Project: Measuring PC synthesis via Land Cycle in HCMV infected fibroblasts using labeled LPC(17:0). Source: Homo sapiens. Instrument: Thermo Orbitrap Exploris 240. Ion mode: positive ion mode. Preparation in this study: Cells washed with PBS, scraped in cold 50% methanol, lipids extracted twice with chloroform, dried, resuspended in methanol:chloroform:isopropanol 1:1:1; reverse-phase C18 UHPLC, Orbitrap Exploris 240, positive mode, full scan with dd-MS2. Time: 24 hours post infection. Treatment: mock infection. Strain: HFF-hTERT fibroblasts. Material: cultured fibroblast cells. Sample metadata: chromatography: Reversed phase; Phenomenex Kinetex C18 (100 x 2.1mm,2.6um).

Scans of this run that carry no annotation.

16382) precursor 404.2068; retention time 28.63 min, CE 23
m/e = 50.911,79.885,103.894,116.957,150.929,199.957,366.680,387.452
rel_int = 79,84,76,77,97,89,100,98

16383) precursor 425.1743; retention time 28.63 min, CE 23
m/e = 52.283,70.488,94.566,97.804,101.529,117.208,143.555,151.485,262.181,396.067,425.175
rel_int = 33,31,32,38,34,35,31,28,30,30,100

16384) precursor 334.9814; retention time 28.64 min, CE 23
m/e = 52.629,60.801,61.522,70.374,113.384,123.621,165.429,245.786,266.662,279.496
rel_int = 86,79,100,95,91,89,99,85,88,92

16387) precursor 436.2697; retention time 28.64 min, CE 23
m/e = 50.348,88.220,105.743,128.464,137.012,186.423,225.030,245.126,317.583,356.487
rel_int = 93,100,78,90,89,92,100,86,84,87

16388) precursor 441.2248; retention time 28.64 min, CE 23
m/e = 126.021,147.841,248.217,272.146,279.298,378.864,441.225
rel_int = 6,5,5,6,4,6,100

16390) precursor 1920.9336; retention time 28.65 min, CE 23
m/e = 253.655,561.494,1371.271,1415.035
rel_int = 85,76,82,100

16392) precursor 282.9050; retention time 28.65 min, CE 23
m/e = 118.000,157.989,182.197
rel_int = 100,99,100

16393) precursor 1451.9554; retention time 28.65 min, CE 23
m/e = 446.132,495.001,529.659,627.617,664.555,724.428
rel_int = 94,94,87,97,100,92

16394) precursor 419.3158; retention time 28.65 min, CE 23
m/e = 126.095,199.964,270.078,331.141,334.814
rel_int = 91,100,98,95,86

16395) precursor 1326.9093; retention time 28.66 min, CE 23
m/e = 195.830,248.481,301.641,1186.568
rel_int = 95,95,100,95

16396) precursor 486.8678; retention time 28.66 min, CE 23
m/e = 61.949,67.966,120.059,121.978,158.051,160.944,213.118,228.165,403.854,440.655
rel_int = 83,83,91,95,87,89,91,97,89,100

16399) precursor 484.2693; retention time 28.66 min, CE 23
m/e = 87.928,88.971,152.854,235.221,241.781,250.760,261.815,290.333,295.878
rel_int = 98,96,83,88,83,89,97,100,85
